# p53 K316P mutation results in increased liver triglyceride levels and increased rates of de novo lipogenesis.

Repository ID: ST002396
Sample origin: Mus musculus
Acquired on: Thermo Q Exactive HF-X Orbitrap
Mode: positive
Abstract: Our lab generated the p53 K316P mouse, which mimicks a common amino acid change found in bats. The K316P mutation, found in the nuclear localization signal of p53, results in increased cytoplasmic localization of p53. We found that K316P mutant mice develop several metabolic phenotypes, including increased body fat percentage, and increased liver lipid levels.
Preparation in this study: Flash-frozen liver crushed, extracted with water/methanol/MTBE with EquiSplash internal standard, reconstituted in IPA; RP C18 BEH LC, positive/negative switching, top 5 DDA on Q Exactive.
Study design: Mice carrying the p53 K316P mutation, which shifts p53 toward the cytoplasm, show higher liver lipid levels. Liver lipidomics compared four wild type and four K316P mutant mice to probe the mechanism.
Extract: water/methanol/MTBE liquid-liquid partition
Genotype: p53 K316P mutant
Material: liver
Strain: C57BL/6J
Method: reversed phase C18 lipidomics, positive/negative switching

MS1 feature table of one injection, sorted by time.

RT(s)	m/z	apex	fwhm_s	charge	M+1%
736	798.683	3.1e7	7	1	53
736	697.575	2.1e7	5	1	49
736	657.583	1.3e7	8	-	-
736	692.620	9.0e6	5	1	48
736	836.639	8.8e6	5	-	-
736	916.672	6.2e6	5	-	-
736	395.352	4.9e6	5	-	-
736	919.737	4.6e6	10	-	-
736	910.751	4.2e6	7	-	-
736	866.657	4.2e6	10	1	59
736	675.593	3.3e6	7	1	59
736	601.612	3.2e6	5	-	-
736	636.629	3.0e6	8	1	52
736	865.691	2.9e6	12	-	-
736	613.483	2.6e6	10	1	38
736	881.758	2.3e6	10	1	35
736	877.803	1.9e6	26	-	-
736	861.737	1.8e6	20	-	-
736	684.650	1.7e6	11	-	-
736	467.410	1.7e6	10	-	-
736	855.742	1.7e6	8	-	-
736	521.457	1.5e6	11	-	-
736	811.644	1.5e6	5	-	-
736	616.502	1.3e6	10	-	-
736	907.776	1.2e6	10	-	-
736	652.539	1.1e6	22	-	-
736	875.715	1.1e6	5	-	-
736	936.768	8.6e5	8	-	-
736	607.392	7.8e5	11	-	-
737	893.722	9.4e6	8	-	-
737	629.549	5.4e6	10	-	-
737	760.622	4.0e6	5	1	44
737	915.706	3.3e6	8	-	-
737	589.556	2.3e6	5	-	-
737	902.817	1.9e6	27	1	63
737	931.678	1.4e6	7	-	-
737	941.722	1.3e6	10	-	-
737	916.793	1.2e6	5	-	-
737	563.467	7.8e5	7	-	-
739	841.719	2.8e7	7	1	59
739	369.337	8.0e6	6	-	-
739	337.274	7.9e6	8	1	25
739	903.745	1.7e6	24	-	-
739	308.295	1.4e6	14	-	-
739	677.512	1.4e6	8	-	-
739	890.775	1.4e6	8	-	-
739	935.714	1.3e6	7	-	-
739	740.676	1.2e6	8	-	-
740	804.704	2.8e7	7	1	28
740	549.489	1.6e7	5	1	41
740	687.556	1.5e7	5	-	-
740	847.727	8.7e6	7	1	58
740	826.688	6.0e6	8	-	-
740	905.667	3.6e6	15	-	-
740	524.476	2.1e6	12	-	-
740	1466.980	2.0e6	11	-	-
740	769.678	1.6e6	13	-	-
741	686.586	1.1e7	8	1	45
741	892.679	5.6e6	4	-	-
741	735.736	3.0e6	7	-	-
741	692.657	2.7e6	12	-	-
741	828.716	1.4e6	29	-	-
743	1652.879	2.1e7	4	-	-
743	1485.305	1.8e7	5	1	95
743	1245.032	1.1e7	7	2	133
743	1685.393	9.9e6	5	-	-
743	633.628	7.8e6	7	-	-
743	600.609	7.7e6	9	-	-
743	799.698	6.7e6	5	-	-
743	654.613	5.6e6	7	1	44
743	821.711	5.3e6	9	1	50
743	815.276	5.2e6	5	1	52
743	794.579	4.7e6	7	-	-
743	654.642	4.4e6	11	1	47
743	1601.293	4.0e6	5	-	-
743	1234.537	3.7e6	4	-	-
743	1250.507	3.6e6	5	-	-
743	915.627	2.6e6	9	-	-
743	1597.259	2.6e6	5	-	-
743	914.619	2.5e6	11	-	-
743	1203.862	1.8e6	20	-	-
744	218.688	3.5e6	7	-	-
744	842.659	3.0e6	5	-	-
744	883.680	1.9e6	42	-	-
744	332.331	1.5e6	57	-	-
745	613.571	2.9e7	5	1	52
745	760.644	1.1e7	8	1	69
745	437.363	1.0e7	12	1	33
745	1361.193	6.8e6	11	1	63
745	1270.236	5.0e6	5	-	-
745	661.613	4.2e6	9	-	-
745	852.644	4.2e6	5	-	-
745	218.692	2.7e6	9	-	-
745	463.378	2.4e6	9	-	-
745	717.604	1.9e6	9	-	-
745	693.659	1.7e6	11	-	-
745	902.740	1.4e6	19	-	-
747	1309.161	3.3e7	4	1	90
747	819.626	2.1e7	8	1	73
747	1335.178	1.9e7	7	1	82
747	282.279	1.8e7	8	1	18
747	739.586	1.7e7	9	1	48
747	574.593	1.6e7	5	1	50
747	660.570	1.6e7	7	1	53
747	1292.217	1.6e7	5	1	85
747	1283.146	1.2e7	5	1	80
747	730.547	9.5e6	11	-	-
747	835.602	8.6e6	8	1	54
747	709.717	7.1e6	5	-	-
747	752.677	6.3e6	7	1	58
747	340.358	5.7e6	5	-	-
747	766.692	5.5e6	5	1	61
747	723.735	5.4e6	4	-	-
747	755.560	5.2e6	12	1	61
747	252.269	5.2e6	7	-	-
747	778.692	4.0e6	9	-	-
747	802.630	3.9e6	8	1	59
747	792.708	3.1e6	9	1	57
747	545.507	2.6e6	5	-	-
747	765.604	2.4e6	9	-	-
747	691.587	2.3e6	8	1	53
747	306.279	2.1e6	5	-	-
747	1338.188	2.0e6	5	-	-
747	329.168	1.4e6	35	-	-
748	703.528	3.0e7	7	1	43
748	661.539	3.0e7	7	1	41
748	853.730	1.0e7	14	1	63
748	262.253	9.1e6	7	-	-
748	677.512	8.3e6	7	1	46
748	879.743	7.7e6	19	1	75
748	724.644	3.0e6	7	1	56
748	1378.134	2.4e6	5	-	-
748	726.659	2.4e6	5	-	-
748	628.622	2.1e6	5	-	-
748	1279.336	1.4e6	7	-	-
748	741.680	1.3e6	22	-	-
748	804.553	1.1e6	22	-	-
749	982.279	1.6e7	5	1	55
749	981.280	1.6e7	7	-	-
749	980.280	1.5e7	7	-	-
749	629.551	7.1e6	7	-	-
749	786.662	7.0e6	7	-	-
749	684.650	3.4e6	5	-	-
749	791.616	3.4e6	8	1	61
749	865.691	2.3e6	15	-	-
749	935.716	1.6e6	8	-	-
749	290.269	1.4e6	33	-	-
749	1281.337	1.1e6	5	-	-
749	489.395	1.1e6	10	-	-
749	706.633	1.0e6	7	-	-
749	846.757	7.7e5	11	-	-
751	614.624	2.1e7	5	1	47
751	729.544	2.1e7	11	-	-
751	850.655	1.9e7	5	1	45
751	832.679	3.7e6	7	1	73
751	858.694	3.6e6	7	1	60
751	602.625	3.4e6	5	-	-
751	731.547	3.2e6	9	-	-
751	909.701	2.9e6	9	-	-
751	750.663	2.3e6	7	-	-
751	779.696	2.1e6	8	-	-
751	764.574	1.5e6	5	-	-
751	766.605	1.2e6	12	-	-
751	324.327	8.1e5	9	-	-
751	312.363	8.1e5	22	-	-
752	407.316	3.0e7	5	1	30
752	411.348	2.7e7	12	1	27
752	650.645	1.9e7	8	1	47
752	1176.859	1.6e7	4	1	82
752	608.672	8.5e6	7	1	52
752	828.646	3.0e6	5	-	-
752	355.285	2.7e6	14	-	-
752	381.300	2.5e6	11	-	-
752	263.237	1.3e6	19	-	-
752	770.563	1.0e6	21	-	-
753	672.627	1.8e7	7	1	48
753	1591.443	5.8e6	5	1	111
753	365.278	1.9e6	31	-	-
753	681.582	1.4e6	14	-	-
753	792.672	7.5e5	8	-	-
755	1071.909	2.5e7	7	1	86
755	227.180	2.4e7	7	1	17
755	525.467	1.8e7	7	1	40
755	200.152	8.8e6	7	-	-
755	254.203	8.7e6	7	1	21
755	241.195	5.9e6	7	-	-
755	840.703	4.8e6	5	-	-
755	793.686	4.5e6	5	-	-
755	861.741	4.4e6	12	-	-
755	547.449	3.6e6	5	-	-
755	225.164	3.6e6	7	-	-
755	215.180	3.3e6	7	-	-
755	200.156	2.2e6	5	-	-
755	607.391	1.7e6	15	-	-
755	705.501	1.7e6	16	-	-
755	643.528	1.6e6	19	-	-
755	645.546	1.5e6	12	-	-
755	685.575	1.3e6	11	-	-
755	654.567	9.5e5	8	-	-
755	531.259	7.4e5	11	-	-
